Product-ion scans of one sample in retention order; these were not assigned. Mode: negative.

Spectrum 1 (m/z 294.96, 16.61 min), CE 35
TALL (over 50%):
274.28 254.22 234.34
MEDIUM (15 to 50%):
230.32 210.44 146.41 226.56 178.29 206.56
SHORT (up to 15%):
120.24 170.22 194.76 188.62 267.53 136.43 162.24 190.48 214.65

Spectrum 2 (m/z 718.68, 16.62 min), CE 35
TALL (over 50%):
254.55 718.58
MEDIUM (15 to 50%):
698.53 534.45 331.64 398.43 470.69 554.51 578.63 678.59 382.53 572.52 454.53 598.59 618.62 416.34 474.59 490.61

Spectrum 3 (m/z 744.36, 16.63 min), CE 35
TALL (over 50%):
280.65 254.55 744.38
MEDIUM (15 to 50%):
351.77 282.60 504.52 505.76 563.80 479.77
SHORT (up to 15%):
502.80 461.75 409.35 583.58 281.52 354.36 371.88 464.66 513.48

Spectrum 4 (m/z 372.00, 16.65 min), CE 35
TALL (over 50%):
311.52 331.49 351.63
MEDIUM (15 to 50%):
227.74 246.24 236.70 303.57
SHORT (up to 15%):
229.08 287.11 325.35 332.14 230.10 138.42 199.50 271.26

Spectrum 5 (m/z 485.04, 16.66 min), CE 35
TALL (over 50%):
464.49 424.40 444.44 300.37 360.54 340.38 384.39
MEDIUM (15 to 50%):
404.39 376.44 320.46 356.44 364.42 316.46 338.42 378.40 396.40 310.92 402.51

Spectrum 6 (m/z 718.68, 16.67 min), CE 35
TALL (over 50%):
254.50 718.66 658.48 598.59 314.52 255.07 534.57
MEDIUM (15 to 50%):
678.64 454.44 482.16 554.53 492.49 698.77 578.55 402.33 420.36 542.41 412.56

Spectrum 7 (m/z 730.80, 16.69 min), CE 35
TALL (over 50%):
730.72 566.61 546.48 506.58 526.51
MEDIUM (15 to 50%):
366.49 444.35 670.73 650.58 462.37 332.38 710.64 610.52 370.39 438.35 586.68 498.47 590.59

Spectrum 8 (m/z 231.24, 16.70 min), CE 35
TALL (over 50%):
210.39
MEDIUM (15 to 50%):
190.39 182.29
SHORT (up to 15%):
126.24 142.37 122.27 136.21 202.43 170.43 186.42 187.40 116.23 190.93 140.26 166.11 114.32 99.99 148.32

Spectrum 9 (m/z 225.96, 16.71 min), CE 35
TALL (over 50%):
155.32 181.43
MEDIUM (15 to 50%):
117.42 198.62 205.15 205.66

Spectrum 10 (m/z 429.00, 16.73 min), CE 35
TALL (over 50%):
388.40 408.49 368.41 304.47
MEDIUM (15 to 50%):
348.41 324.46 328.54 310.53 340.42 344.40 342.28 322.33
SHORT (up to 15%):
308.42 264.15 284.44 244.38 300.45 362.64

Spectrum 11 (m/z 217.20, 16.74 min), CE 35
TALL (over 50%):
196.46
MEDIUM (15 to 50%):
156.35 154.21 132.36 156.87
SHORT (up to 15%):
198.22 155.18 176.34 130.29 153.43 166.41

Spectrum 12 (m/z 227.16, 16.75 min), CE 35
TALL (over 50%):
162.32 142.28
MEDIUM (15 to 50%):
178.20 206.34 186.32 166.28 182.36
SHORT (up to 15%):
138.40 183.00 116.28 154.25 158.42 208.46 129.99 140.34 143.16 198.24 227.38

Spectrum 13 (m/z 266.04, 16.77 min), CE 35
TALL (over 50%):
245.41 205.40 225.52
MEDIUM (15 to 50%):
180.33 221.10 222.18 179.37 185.46 181.30 219.60 223.68 197.41 111.30 175.90 145.07
SHORT (up to 15%):
177.32 201.39 206.16

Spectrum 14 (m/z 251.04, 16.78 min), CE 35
TALL (over 50%):
178.41 230.35
MEDIUM (15 to 50%):
222.53 210.42 186.37 206.56 182.47 118.44 146.47
SHORT (up to 15%):
202.46 190.45 120.36 204.40 170.35 231.49 150.12 144.14

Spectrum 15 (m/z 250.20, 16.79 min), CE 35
TALL (over 50%):
205.60 161.51 229.44 163.38 213.70 145.24 204.33
MEDIUM (15 to 50%):
183.38 160.30 230.04 221.30 121.41 185.54 148.08 213.21

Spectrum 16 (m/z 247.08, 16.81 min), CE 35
TALL (over 50%):
200.40 226.29
MEDIUM (15 to 50%):
198.30 206.25 202.55 178.22
SHORT (up to 15%):
247.41 110.37 178.68 182.31 227.81 186.81 218.52 180.60 186.29 156.38 176.31 158.19

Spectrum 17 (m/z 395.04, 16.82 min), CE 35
TALL (over 50%):
374.41 354.39 334.39 314.41
MEDIUM (15 to 50%):
306.58 250.50 310.28
SHORT (up to 15%):
311.66 240.53 270.37 307.90 330.43 326.43 222.46 304.37 230.56 202.10 290.18

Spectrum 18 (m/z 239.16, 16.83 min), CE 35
TALL (over 50%):
194.51 154.20
MEDIUM (15 to 50%):
196.29 218.63 178.19 198.23
SHORT (up to 15%):
134.29 170.42 176.49 150.42 132.36 210.47 136.02 171.33 197.31

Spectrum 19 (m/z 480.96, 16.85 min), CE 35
TALL (over 50%):
356.37 400.44 380.39 440.40 460.48 420.48 334.50
MEDIUM (15 to 50%):
336.46 316.36 360.46 354.41 310.50 376.49 372.59 314.43 312.60 392.41 332.33

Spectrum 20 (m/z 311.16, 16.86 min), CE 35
TALL (over 50%):
290.31 311.52 250.34
MEDIUM (15 to 50%):
270.33 242.48 206.38 222.54 182.41 204.22 224.16 227.76
SHORT (up to 15%):
130.34 198.24 174.42 196.80 178.54 169.07 222.16

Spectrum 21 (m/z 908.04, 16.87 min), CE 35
TALL (over 50%):
907.68 623.63 561.48 575.55 465.60
MEDIUM (15 to 50%):
403.27 388.34 507.43 593.52 645.58 494.66 531.50 766.32 667.68 303.24 334.51 373.37 613.61

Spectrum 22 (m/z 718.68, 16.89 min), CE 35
TALL (over 50%):
254.57 718.55
MEDIUM (15 to 50%):
330.49 618.61 426.50 658.66 534.59 598.52 678.77 630.88 492.74 532.58 638.64 574.66
SHORT (up to 15%):
440.45 376.20 387.29 612.63

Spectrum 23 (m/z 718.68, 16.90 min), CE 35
TALL (over 50%):
254.64 718.87 698.70 534.54 514.51 638.61
MEDIUM (15 to 50%):
386.42 678.63 354.84 598.49 462.38 594.72 426.49 474.57 494.44 618.58 554.53 658.65

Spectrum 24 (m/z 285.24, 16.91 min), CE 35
TALL (over 50%):
244.35 210.57 264.34
MEDIUM (15 to 50%):
216.33 196.35 256.48 238.43 180.24 184.40 224.45 226.61 176.41 178.50 200.51
SHORT (up to 15%):
194.42 221.82 182.05 204.15

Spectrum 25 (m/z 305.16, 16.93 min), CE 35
TALL (over 50%):
198.32 264.43 156.31
MEDIUM (15 to 50%):
220.26 284.37 244.30 216.45 240.40 180.26 154.31 258.28 192.41
SHORT (up to 15%):
200.34 261.09 160.30 256.64 188.57 196.36

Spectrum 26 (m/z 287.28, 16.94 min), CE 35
TALL (over 50%):
132.33
MEDIUM (15 to 50%):
116.34 182.50 240.60 266.31
SHORT (up to 15%):
202.29 227.14 222.41 133.39 246.27 126.22 152.35 154.37 206.48 226.16 196.80 218.48 186.16

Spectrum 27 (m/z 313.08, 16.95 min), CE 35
TALL (over 50%):
272.39 292.31 168.79 204.51 264.42 224.44
MEDIUM (15 to 50%):
208.43 220.56 252.42 228.60 188.21 228.11 266.22 232.47 244.68 164.55 244.10 248.43

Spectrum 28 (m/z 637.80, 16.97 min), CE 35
TALL (over 50%):
591.21 508.51 477.23 451.10 637.70 489.40 557.55 393.47
MEDIUM (15 to 50%):
617.84 373.65 387.18 473.54 411.62 323.36 413.61 443.32 577.52 320.35

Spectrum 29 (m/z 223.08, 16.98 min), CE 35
TALL (over 50%):
202.33 182.42
MEDIUM (15 to 50%):
178.91 174.27 116.37 223.32 164.32 158.43
SHORT (up to 15%):
130.20 116.86 162.49 154.54 118.38 155.35 204.69 125.98 183.21 130.87

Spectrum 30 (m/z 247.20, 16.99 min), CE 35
TALL (over 50%):
200.53 206.60 226.39 247.46
MEDIUM (15 to 50%):
178.37 162.32 182.27
SHORT (up to 15%):
202.32 158.21 156.48 198.24 201.96 218.29 198.78 199.26 118.22 138.14 204.46

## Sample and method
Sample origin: Mus musculus
Acquired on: ABI Sciex 5500 QTrap
Preparation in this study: Lens homogenized in PBS, chloroform/methanol extraction with NaCl phase separation, dried organic phase reconstituted in chloroform/methanol; reversed-phase C18 LC, negative mode on ABI Sciex 5500 QTrap (EMS with IDA, precursor scans).
Study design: Lipidomics of mouse embryonic lenses at E18.5 comparing Gpx4 knockout with wild type to test how GPX4 loss affects phospholipids and oxidized phospholipids. Four pooled lens samples per genotype were each acquired with three scan types.
Material: embryonic eye lens
Genotype: wild type
Time: embryonic day 18.5
Method: EMS with IDA, negative mode, C18
Project: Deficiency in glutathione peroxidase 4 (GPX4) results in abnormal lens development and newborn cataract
